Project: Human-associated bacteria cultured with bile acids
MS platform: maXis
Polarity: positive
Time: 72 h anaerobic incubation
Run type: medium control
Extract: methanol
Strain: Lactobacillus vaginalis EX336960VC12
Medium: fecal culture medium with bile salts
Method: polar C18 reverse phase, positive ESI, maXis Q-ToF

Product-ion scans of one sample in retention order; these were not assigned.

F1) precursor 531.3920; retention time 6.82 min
Top: 531.3874 | Mid: 99.0457	109.1000	132.1007	137.1304	200.9514	226.9521	263.0468	264.1250	271.2950	280.9183	283.1605	283.2632	284.2645	284.8456	324.9846	337.1602	345.2578	346.7913	348.8017	352.7986	353.1843	378.2861	387.1738	394.8883	403.2496	528.5019 | Low: 158.9644	262.0781	485.3402	496.8270	501.3347	529.3441

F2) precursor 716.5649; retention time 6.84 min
Top: 184.0721	264.2686 | High: 252.2720	282.2772 | Mid: 102.1325	174.9526	185.0769	200.9492	226.2574	265.2713	300.9030	310.9205	311.1154	311.9333	378.9128	390.9623	515.4386	518.4973	556.8770	575.5037	577.5366 | Low: 90.9760	96.0863	158.9633	243.9453	265.8086	376.9377	410.8785	445.3184	446.9016	499.9030	537.5126	578.5139	640.8002	701.6841	714.7516

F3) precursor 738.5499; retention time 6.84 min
Top: 184.0722	738.5443 | High: 735.4917 | Mid: 86.0960	124.9962	167.1776	185.0765	200.9525	203.1790	226.9556	242.9396	264.9307	286.0092	306.9040	331.1834	336.9258	394.7887	417.2423	484.3300	487.8996	499.1456	501.1807	509.4746	510.1477	558.5027	587.5998	595.2979	600.9799	615.5407	628.1177	672.6328	673.4815	682.4818	691.5023	722.8436	736.4877

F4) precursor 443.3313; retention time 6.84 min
Top: 443.3354 | Mid: 95.0842	128.9562	147.0669	149.0456	167.0704	174.0116	184.8939	301.0304	305.0867	311.3031	344.9908	374.3063	384.1523	405.1914	424.2400	432.8058	441.4326 | Low: 158.9650

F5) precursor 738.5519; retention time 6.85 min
Top: 184.0737	738.5475 | High: 200.9532 | Mid: 105.1150	128.9510	164.9919	204.0887	226.9494	241.0551	264.9253	465.1800	484.3237	503.8289	537.2219	559.4754	618.6174	673.6296	682.4861	692.5107	695.0972	720.2592	735.4869	736.5165 | Low: 85.0645	87.0995	120.9670	124.9993	251.1278	264.2693	270.9742	331.2553	532.9462	579.5184	673.5292	673.7131	735.7978

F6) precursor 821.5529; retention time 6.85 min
Top: 184.0729 | Mid: 185.0755	821.5477 | Low: 146.9823	640.6080	642.5839	764.5823	766.5612

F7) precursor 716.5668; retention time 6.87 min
Top: 184.0742	264.2682 | High: 174.9543	265.2705	518.5034 | Mid: 90.9740	109.0998	127.0861	137.1340	145.0481	185.8870	187.1126	200.9498	226.9482	239.2382	242.9478	247.2447	252.2629	265.0889	266.2760	283.2766	308.9834	310.9221	353.2069	356.2032	378.9011	420.8245	446.9106	506.4975	514.8843	520.5054	531.3130	536.5021	576.5114	578.5269	698.5616

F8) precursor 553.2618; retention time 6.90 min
Top: 550.6281	551.6312	553.2556 | High: 252.2698	264.2670 | Mid: 95.0868	97.0640	122.1033	128.9535	156.9832	162.9060	184.8852	226.9480	252.2046	253.2744	254.2741	265.2692	266.9801	278.2811	282.1784	282.2763	283.2810	292.8699	296.3247	346.2389	355.0734	379.1612	385.3659	413.2549	419.1900	461.2103	471.3105	491.2826	519.4817	547.3510 | Low: 423.2781

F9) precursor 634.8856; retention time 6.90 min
Top: 226.9521 | High: 158.9617	200.9518	264.2682 | Mid: 90.9779	91.9779	184.8877	191.0385	224.8788	226.8752	227.9504	230.9603	231.0617	266.2509	274.9958	294.8538	294.9355	295.8671	356.2879	362.9240	364.9390	383.2080	423.3051	432.3146	440.9659	496.9507	515.3679	551.0060	569.3121	586.1492	594.5582	631.3773	631.6205	632.3490	632.6287	633.1673

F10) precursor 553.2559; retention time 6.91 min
Top: 553.2567 | High: 264.2698	550.6230	551.6318 | Mid: 252.2727	265.2717	272.2581	419.1825	551.3539 | Low: 82.0644	93.0657	120.0821	121.0620	122.9860	137.1284	158.9634	198.9717	200.9517	207.1346	226.9508	281.0500	282.2751	285.8142	345.1976	351.1422	355.0699	406.1285	408.2503	420.1841	437.2663	478.2421	489.1191	494.2739	506.4744	517.8968	533.4186

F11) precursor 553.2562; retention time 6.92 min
Top: 553.2559 | High: 264.2731	550.6271	551.6345 | Mid: 128.9522	419.1898 | Low: 84.0834	111.1136	141.1113	147.9982	162.9049	184.8957	216.9184	244.1227	252.2637	253.2751	265.2718	285.1009	287.1433	293.0965	298.3512	316.2213	326.9580	353.2657	357.1819	377.2561	418.3026	420.1922	437.2631	485.1134	550.2999	550.7180	551.2313	551.3555	551.4062	551.5730

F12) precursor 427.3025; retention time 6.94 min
Top: 90.9751	158.9635	427.3037 | High: 189.0165	226.9467	425.2895 | Mid: 125.0944	164.9587	165.1641	185.8879	197.0773	241.0737	261.9053	281.1630	289.0981	290.2025	301.1458	315.1234	325.2177	345.2430	357.1477	370.2164 | Low: 190.0162	317.0750	317.1322	424.4078

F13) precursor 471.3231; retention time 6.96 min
Top: 200.9520 | High: 135.0021	239.0916 | Mid: 90.9761	115.0525	128.9503	137.0618	172.1077	184.8852	211.1445	226.9503	230.2479	234.1434	253.8757	269.1553	311.1476	335.1602	414.2587	415.3062	451.2759	469.3961

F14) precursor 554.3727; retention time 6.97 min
Top: 551.6317	554.3674 | High: 264.2697 | Mid: 80.9466	109.1028	123.1112	158.9613	159.9667	184.8961	185.8860	216.9207	225.9810	226.9519	248.9571	256.2682	273.1753	284.8163	298.3523	312.2973	312.3320	323.2149	350.1664	357.1478	400.2492	417.2224	434.2910	515.0443	518.3505	536.3240	537.5018	545.5511	551.2552	551.3252	552.5031	552.6319 | Low: 264.9257

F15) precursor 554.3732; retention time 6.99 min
Top: 551.6346	554.3687 | High: 216.9206	550.6292 | Mid: 87.0422	97.1014	128.9515	137.1043	158.9633	197.9772	200.9498	215.1145	217.1050	217.9272	226.9526	239.1185	264.2658	265.9287	270.2854	277.1281	282.2816	283.2615	302.9606	336.2166	352.8999	354.9349	369.1792	391.3004	411.3831	429.0907	487.1042	515.0457	526.4005	551.3745	552.3395	552.6344

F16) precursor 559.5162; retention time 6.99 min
Top: 559.5185 | Mid: 80.9487	90.9759	284.8139	286.9977	306.9177	357.1524	557.5458 | Low: 96.0873	128.9534	138.0554	138.1337	139.0560	200.9518	216.9256	227.9656	239.9569	243.1711	255.2787	264.2649	265.2732	267.2299	312.2862	358.1530	366.1804	379.2321	408.3301	432.2723	478.2924	501.0830	504.5506	513.1714	552.6965	556.3713	556.4189	557.2574

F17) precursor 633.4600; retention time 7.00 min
Top: 226.9521 | High: 158.9626	226.8800 | Mid: 83.0650	90.9762	109.1001	138.1349	162.9934	184.8897	209.9462	224.9703	227.9549	240.9845	244.8829	250.1360	250.1731	261.1407	294.8633	334.3432	352.2083	358.2146	362.8492	362.9273	384.2002	388.8578	430.9554	448.2802	478.2189	488.9129	564.4624	571.5048	585.5217	630.4664	631.4393	631.4881	631.6064

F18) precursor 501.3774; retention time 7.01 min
Top: 90.9761	158.9628	501.3754 | High: 226.9500 | Mid: 184.8885	435.2317 | Low: 111.0804	121.0309	128.9511	145.0920	162.9951	185.8841	192.1792	226.8747	227.0259	228.9618	252.8771	253.8776	325.1156	391.3236	436.2192	437.2014	441.3361	455.2269	473.1634	498.2376	498.4077	498.5110	499.4090	499.5046

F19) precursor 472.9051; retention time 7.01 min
Top: 200.9534	471.3246 | Mid: 90.9774	132.9918	140.1174	158.9633	162.9128	184.8866	201.9529	222.9957	226.9524	256.0323	270.8951	281.1057	308.9642	345.8105	359.8788	399.2150	402.9589	409.2318	417.2124	457.3273	471.2674	471.3684

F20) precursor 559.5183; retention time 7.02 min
Top: 559.5123 | Mid: 80.9461	90.9761	120.9864	149.1370	175.0374	200.9515	216.9237	220.9959	238.9283	266.2814	307.3033	357.1485	359.2515	462.7341	496.2350	519.4009	556.5887 | Low: 184.8921	184.9822	187.0428	217.0491	217.1897	218.9221	240.9900	252.8611	290.8762	304.8309	352.9174	390.2560	399.2178	420.1195	436.2607	506.3861	529.0843	542.3697
